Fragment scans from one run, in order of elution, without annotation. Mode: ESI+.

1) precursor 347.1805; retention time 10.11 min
m/z	height
145.0079	97
163.0173	86
173.0374	90
175.0372	57
177.0336	58
187.0510	114
201.0707	82
203.0694	65
215.0847	58
299.1797	340
300.1868	72
301.1782	343
305.2447	61
327.1770	71
328.1772	79
329.1753	62
345.1838	999
347.1843	531

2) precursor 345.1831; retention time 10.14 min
m/z	height
130.9926	95
147.0045	101
149.0012	77
163.0189	155
187.0535	85
201.0664	98
203.0688	92
243.1153	104
257.1340	120
284.2923	80
299.1810	438
300.1797	172
301.1746	120
305.2417	97
306.2728	76
327.1757	109
329.1672	71
345.1833	999

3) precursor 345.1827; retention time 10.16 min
m/z	height
122.9852	84
132.9884	94
145.0083	134
159.0220	77
161.0211	70
175.0361	81
175.0571	72
177.0305	69
201.0700	91
215.0829	144
284.2926	149
299.1790	509
300.1839	187
301.1760	202
306.2735	82
327.1712	184
329.1666	99
345.1847	999

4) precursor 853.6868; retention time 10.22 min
m/z	height
381.2973	432
382.3018	85
495.3810	999
496.3844	350
497.3860	54

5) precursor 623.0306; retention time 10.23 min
m/z	height
274.9321	118
287.9487	153
289.9430	103
290.9264	169
331.9544	173
351.9596	141
393.9702	520
394.9758	112
413.9782	200
415.9659	156
455.9840	131
457.9886	151
475.9913	458
477.9851	316
540.0083	567
558.0144	211
561.2554	128
623.0298	999

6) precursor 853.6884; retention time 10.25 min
m/z	height
381.2977	296
382.2990	67
495.3808	999
496.3839	349
497.3875	41

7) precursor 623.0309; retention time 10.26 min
m/z	height
245.9337	209
311.9446	214
327.1699	178
331.9561	289
351.9652	194
373.9684	178
391.9738	198
393.9714	616
411.9765	318
413.9762	327
415.9687	243
455.9872	269
475.9945	281
477.9862	325
496.3725	209
540.0023	999
558.0111	300
623.0350	756

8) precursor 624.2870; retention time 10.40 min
m/z	height
391.9719	79
395.9712	85
455.9878	70
475.2112	86
477.2268	77
477.9891	99
499.2097	69
503.2496	70
504.2440	61
535.2726	75
540.0061	114
545.2561	202
546.2541	88
558.0187	132
573.2428	105
574.2502	67
622.0287	999
624.2883	314

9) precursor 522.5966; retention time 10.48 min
m/z	height
270.3135	136
522.5971	999

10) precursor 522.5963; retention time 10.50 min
m/z	height
270.3185	137
522.5951	999

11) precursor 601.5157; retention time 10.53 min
m/z	height
130.1015	33
132.1077	32
165.0882	68
172.1341	51
181.1266	69
200.1182	68
203.1448	57
207.1366	40
221.1559	98
271.1667	36
583.4049	66
584.4153	39
601.5168	999

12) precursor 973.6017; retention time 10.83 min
m/z	height
629.2736	999
630.2758	394
631.2792	139

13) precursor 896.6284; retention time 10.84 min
m/z	height
252.2679	106
264.2687	73
265.2605	64
272.2566	81
282.2790	253
283.2798	69
300.2893	156
314.2618	58
506.4824	63
536.4995	84
554.5093	507
555.5187	187
556.5212	46
572.5243	999
573.5264	473
574.5308	52
734.5839	80
896.6229	64

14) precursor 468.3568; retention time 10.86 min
m/z	height
165.0896	83
305.2788	38
465.2840	38
466.5292	131
468.3562	999

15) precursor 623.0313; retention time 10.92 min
m/z	height
245.9430	189
274.9363	212
280.1540	222
290.0108	193
306.9411	205
311.9486	289
339.3026	226
351.9606	226
391.9673	276
393.9693	465
413.9781	224
457.9832	212
475.9933	440
477.9879	482
540.0032	742
541.0106	212
558.0132	448
623.0323	999

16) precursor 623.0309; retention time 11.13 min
m/z	height
264.2643	158
274.9344	164
290.9290	162
311.9515	151
317.1855	131
322.1627	155
331.9530	213
393.9685	286
414.9647	140
455.9862	356
475.9926	196
477.9943	307
478.9888	157
540.0087	536
558.0113	302
561.2886	151
621.3074	237
623.0292	999

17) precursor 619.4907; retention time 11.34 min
m/z	height
123.1170	158
165.0933	204
264.2668	335
289.9438	186
291.9376	210
331.9596	174
339.2514	357
349.9688	166
393.9674	407
413.9745	211
455.9907	169
457.9878	186
476.0000	290
477.9897	194
540.0061	543
616.5101	185
617.4790	480
619.4864	999

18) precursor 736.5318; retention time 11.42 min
m/z	height
101.0695	69
123.1162	39
137.0634	45
184.0711	105
282.2747	43
304.2581	65
313.2712	56
454.2948	88
455.2957	41
554.5110	50
572.5261	76
573.5250	45
601.5099	50
732.5103	38
733.5184	38
734.5140	85
734.5601	80
736.5309	999

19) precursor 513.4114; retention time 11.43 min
m/z	height
510.5589	370
511.5620	225
513.4114	999

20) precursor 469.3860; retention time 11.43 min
m/z	height
242.2843	32
466.5332	110
467.5374	98
469.3858	999

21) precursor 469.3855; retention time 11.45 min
m/z	height
466.5328	112
467.5355	63
469.3863	999

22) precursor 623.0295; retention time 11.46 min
m/z	height
236.2380	275
245.9279	113
248.9733	133
264.2670	999
265.2696	271
331.9514	159
393.9678	203
413.9706	212
415.9696	122
455.9878	308
477.9848	152
540.0081	552
558.0096	208
604.5994	708
605.6059	241
619.4813	146
620.4882	157
623.0287	380

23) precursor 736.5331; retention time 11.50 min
m/z	height
184.0743	100
556.4537	34
734.5786	36
736.5318	999

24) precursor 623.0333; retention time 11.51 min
m/z	height
236.2374	273
264.2695	999
265.2711	376
282.2738	173
289.9513	163
331.9505	226
411.9786	213
413.9778	305
455.9839	148
475.9991	239
477.9875	240
540.0076	271
541.0029	154
558.0255	170
586.5894	230
604.5993	731
605.6053	376
623.0315	843

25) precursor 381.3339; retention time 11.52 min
m/z	height
338.3469	45
381.3328	999

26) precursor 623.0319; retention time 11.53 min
m/z	height
236.2369	406
264.2677	999
265.2761	215
289.9442	206
325.3055	188
331.9507	356
393.9694	522
413.9799	239
455.9823	222
475.9889	250
477.9872	262
540.0084	447
558.0167	221
604.5986	892
605.6017	334
619.3571	173
620.4429	174
623.0303	672

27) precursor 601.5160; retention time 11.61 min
m/z	height
179.0698	16
221.1390	11
298.2860	18
299.2798	18
319.2612	25
598.4424	20
599.5082	79
601.5162	999

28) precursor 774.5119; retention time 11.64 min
m/z	height
184.0714	141
270.1408	83
288.1574	127
289.1610	94
295.1236	70
306.1686	162
314.1852	87
334.1619	181
352.1626	55
519.2879	62
602.3583	85
658.4210	70
714.4920	170
770.5844	58
772.4913	95
774.5121	999

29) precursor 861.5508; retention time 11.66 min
m/z	height
163.1120	206
219.1745	156
264.2656	192
267.1224	167
415.1748	830
416.1776	219
471.2366	706
472.2421	244
520.5101	172
527.2987	999
528.3032	289
637.2972	341
675.3495	204
693.3633	467
694.3643	251
731.4110	199
749.4237	341
750.4314	182

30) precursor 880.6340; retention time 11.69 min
m/z	height
108.0909	49
109.0991	35
266.2829	147
272.2586	132
284.2945	141
285.2967	71
520.5020	47
522.6632	35
538.5197	497
539.5226	209
540.5244	77
556.5292	999
557.5348	406
558.5386	104
718.5821	74
719.5762	44
878.5287	38
880.6359	59

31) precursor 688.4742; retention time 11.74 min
m/z	height
244.1368	114
250.2561	73
251.0876	204
262.1413	76
263.1400	84
272.1304	81
308.1491	142
311.1158	88
315.2596	82
414.2990	81
516.3289	149
576.3519	87
577.3632	81
628.4493	216
629.4621	126
668.5401	110
686.4567	182
688.4730	999

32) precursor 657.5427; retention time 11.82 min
m/z	height
107.0826	97
133.0979	67
149.1332	57
161.1343	80
203.1821	64
243.2130	56
247.1700	68
247.2392	60
261.1820	56
263.1983	73
265.2508	162
283.2639	146
284.2696	96
339.2708	56
340.2799	59
357.2788	999
358.2821	261
655.4839	129

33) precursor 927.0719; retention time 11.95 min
m/z	height
133.0886	205
144.0767	176
149.0965	114
157.0834	86
166.0909	128
177.1124	89
188.1021	218
232.1301	144
249.1114	99
293.1355	170
413.3830	75
513.3911	172
557.4171	229
558.4263	155
924.0880	358
924.5939	222
925.0908	200
927.0676	999

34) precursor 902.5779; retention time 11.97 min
m/z	height
133.0849	454
144.0763	660
149.0948	601
166.0900	901
177.1103	761
188.1032	432
210.1165	348
232.1283	334
249.1125	450
265.1620	317
289.1343	360
513.3929	578
514.3939	296
557.4212	662
558.4202	509
900.0999	316
900.6069	381
902.5813	999

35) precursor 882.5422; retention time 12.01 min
m/z	height
133.0870	116
144.0770	168
149.0974	92
157.0823	42
163.1129	54
166.0894	126
177.1124	82
188.1047	44
210.1183	47
221.1392	59
249.1102	77
293.1372	66
513.3941	70
557.4176	113
558.4200	53
880.0623	338
880.5630	318
882.5443	999

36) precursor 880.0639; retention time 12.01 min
m/z	height
99.0402	175
133.0852	651
144.0764	453
149.0972	479
150.1000	164
166.0902	770
177.1139	366
188.1023	605
221.1379	161
232.1292	201
249.1143	493
265.1655	162
513.3921	358
557.4199	277
558.4237	291
559.4161	245
877.5894	241
880.0624	999

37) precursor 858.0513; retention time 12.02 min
m/z	height
133.0871	346
144.0768	604
149.0965	545
150.1016	247
166.0891	681
188.1032	360
210.1192	204
221.1409	159
249.1107	445
265.1636	151
293.1375	344
513.3914	381
514.3950	257
557.4181	267
558.4259	170
855.5719	178
856.0771	197
858.0506	999

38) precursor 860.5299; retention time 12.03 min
m/z	height
133.0861	56
144.0779	63
149.0949	50
163.1106	38
166.0893	67
177.1113	48
188.1020	91
221.1365	29
232.1261	24
249.1118	36
250.1144	28
293.1378	84
513.3906	57
557.4196	84
856.5740	30
858.0502	280
858.5524	221
860.5294	999

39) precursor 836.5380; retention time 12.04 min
m/z	height
133.0861	223
144.0767	340
149.0950	368
163.1114	120
166.0896	362
177.1110	309
188.1027	176
210.1175	144
221.1381	186
249.1121	255
293.1375	191
513.3922	164
557.4203	304
558.4211	157
833.5602	226
834.0576	216
834.5622	86
836.5391	999

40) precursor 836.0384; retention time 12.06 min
m/z	height
133.0858	336
144.0768	320
145.0493	61
149.0968	445
166.0901	341
177.1120	174
188.1023	278
210.1156	106
221.1378	68
249.1132	225
293.1374	246
294.1434	69
513.3929	182
557.4205	311
558.4218	133
833.5573	152
834.0645	222
836.0377	999

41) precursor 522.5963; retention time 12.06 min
m/z	height
520.4302	36
522.5968	999

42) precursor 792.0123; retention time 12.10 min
m/z	height
99.0440	69
133.0851	157
144.0768	238
149.0958	283
163.1120	64
166.0902	138
177.1117	159
188.1019	127
210.1159	54
221.1396	72
249.1112	149
293.1388	152
513.3953	133
557.4203	156
558.4263	54
789.5304	161
790.0378	125
792.0107	999

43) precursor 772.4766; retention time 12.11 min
m/z	height
99.0438	24
133.0853	67
144.0775	106
149.0961	122
150.1007	34
166.0891	51
177.1102	33
188.1007	35
249.1135	51
293.1394	51
294.1457	23
513.3975	36
514.3990	30
557.4227	62
558.4260	30
769.9996	260
770.4987	265
772.4755	999

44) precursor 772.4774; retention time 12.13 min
m/z	height
133.0854	24
144.0768	36
149.0967	45
163.1100	14
166.0903	42
177.1126	22
188.1030	22
221.1401	9
249.1118	27
293.1397	34
513.3935	17
557.4200	30
558.4203	15
761.4773	9
761.9824	9
769.9985	201
770.4988	180
772.4779	999

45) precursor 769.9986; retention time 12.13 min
m/z	height
133.0874	103
144.0770	231
149.0957	231
166.0898	116
177.1131	89
188.1017	101
210.1164	43
221.1373	54
249.1122	118
293.1378	141
513.3924	104
514.3937	40
557.4193	142
558.4238	47
761.4785	41
767.5203	133
768.0220	118
769.9980	999

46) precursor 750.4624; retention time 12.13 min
m/z	height
133.0849	31
144.0767	58
149.0960	86
163.1131	32
166.0898	41
177.1143	31
221.1359	25
249.1119	34
254.1390	19
289.1371	37
293.1367	52
513.3899	20
514.4065	23
557.4196	39
746.5068	22
747.9834	186
748.4908	230
750.4635	999

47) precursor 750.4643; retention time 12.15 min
m/z	height
99.0441	12
133.0858	36
144.0768	37
149.0955	54
150.0994	9
166.0896	22
177.1121	33
188.1033	13
249.1116	38
293.1372	29
513.3925	19
557.4162	26
739.4704	15
739.9740	15
746.5158	11
747.9859	276
748.4891	186
750.4639	999

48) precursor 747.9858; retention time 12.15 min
m/z	height
99.0422	45
133.0853	132
144.0768	203
149.0964	269
163.1116	66
166.0887	169
177.1128	62
188.1032	108
249.1120	117
293.1389	111
513.3915	99
514.3962	81
557.4191	106
558.4238	122
739.4727	74
745.5104	103
746.0087	140
747.9853	999

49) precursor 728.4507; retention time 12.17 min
m/z	height
99.0425	13
133.0842	28
144.0771	38
149.0964	63
166.0905	35
177.1129	25
188.1024	18
221.1353	21
249.1127	44
293.1378	36
513.3932	25
557.4180	26
558.4233	12
699.3772	11
717.9617	15
725.9716	175
726.4741	157
728.4512	999

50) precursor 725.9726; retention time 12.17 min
m/z	height
133.0858	152
144.0767	183
149.0962	385
166.0895	158
177.1115	139
188.1029	55
247.0952	60
249.1117	135
293.1381	191
513.3934	56
557.4190	90
558.4197	80
714.9739	55
717.4553	73
722.5511	62
723.4944	141
723.9930	155
725.9716	999

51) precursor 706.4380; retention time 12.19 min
m/z	height
99.0434	17
133.0856	35
144.0773	22
149.0962	73
166.0905	31
173.0929	11
177.1107	19
221.1286	12
247.0923	15
249.1112	37
293.1404	35
513.3904	24
557.4191	19
695.9516	12
703.9578	163
704.0728	11
704.4609	141
706.4363	999

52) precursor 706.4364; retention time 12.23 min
m/z	height
99.0419	29
133.0857	50
144.0762	87
149.0950	31
165.0916	39
166.0907	93
177.1149	40
249.1093	59
293.1346	61
294.1406	31
557.4183	27
695.4404	42
695.9360	28
700.3843	28
703.9582	117
704.4603	227
704.6145	26
706.4352	999

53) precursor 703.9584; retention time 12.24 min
m/z	height
133.0839	215
144.0769	344
149.0941	462
165.0906	325
166.0934	418
177.1113	418
184.0799	256
221.1393	277
249.1094	228
293.1345	338
513.3872	268
514.3907	169
557.4150	313
692.9622	196
695.9390	203
701.4972	152
701.5842	175
703.9561	999

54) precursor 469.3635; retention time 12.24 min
m/z	height
107.0877	59
242.2432	45
466.5004	243
466.5301	263
467.5022	221
467.5320	142
469.3641	999

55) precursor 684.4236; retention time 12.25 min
m/z	height
113.0585	35
133.0832	36
144.0752	67
149.0964	96
166.0909	66
177.1080	36
249.1138	97
293.1362	67
357.2752	44
513.3956	63
551.7808	34
639.3519	35
673.4296	57
673.9396	49
681.9396	124
682.4478	166
682.6026	29
684.4226	999

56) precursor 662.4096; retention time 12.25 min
m/z	height
99.0427	42
144.0739	44
149.0976	66
163.1106	35
177.1100	44
188.1006	55
210.1169	35
249.1106	51
293.1391	69
313.2705	84
513.3911	37
569.3203	32
613.3318	41
651.4254	40
655.3513	39
659.9343	126
660.4318	192
662.4091	999

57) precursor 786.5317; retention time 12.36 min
m/z	height
123.0909	125
124.0869	999
125.0871	121
126.0839	34
184.0727	98
663.4542	46

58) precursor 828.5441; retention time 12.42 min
m/z	height
124.0865	133
162.1042	41
163.0968	110
164.0849	31
164.1193	54
165.1131	409
166.0976	999
167.1002	105
168.0971	49
168.1154	63
169.0958	38
701.5091	37

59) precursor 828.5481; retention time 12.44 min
m/z	height
124.0885	154
125.0941	58
144.0713	34
148.0874	62
162.1043	69
163.1046	72
164.0812	54
164.1174	127
165.1132	409
166.0974	999
166.1377	44
167.0993	107
168.0786	52
826.6484	46

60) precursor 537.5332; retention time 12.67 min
m/z	height
124.0877	71
147.1134	54
281.2957	243
282.2786	999
283.2820	328
284.2783	70
299.3083	192
534.4854	157
535.3271	74
535.4933	102
537.5318	638

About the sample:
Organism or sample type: Homo sapiens
MS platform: maXis
Study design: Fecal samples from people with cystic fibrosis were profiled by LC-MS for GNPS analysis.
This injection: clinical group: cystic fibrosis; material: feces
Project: CF Fecal study
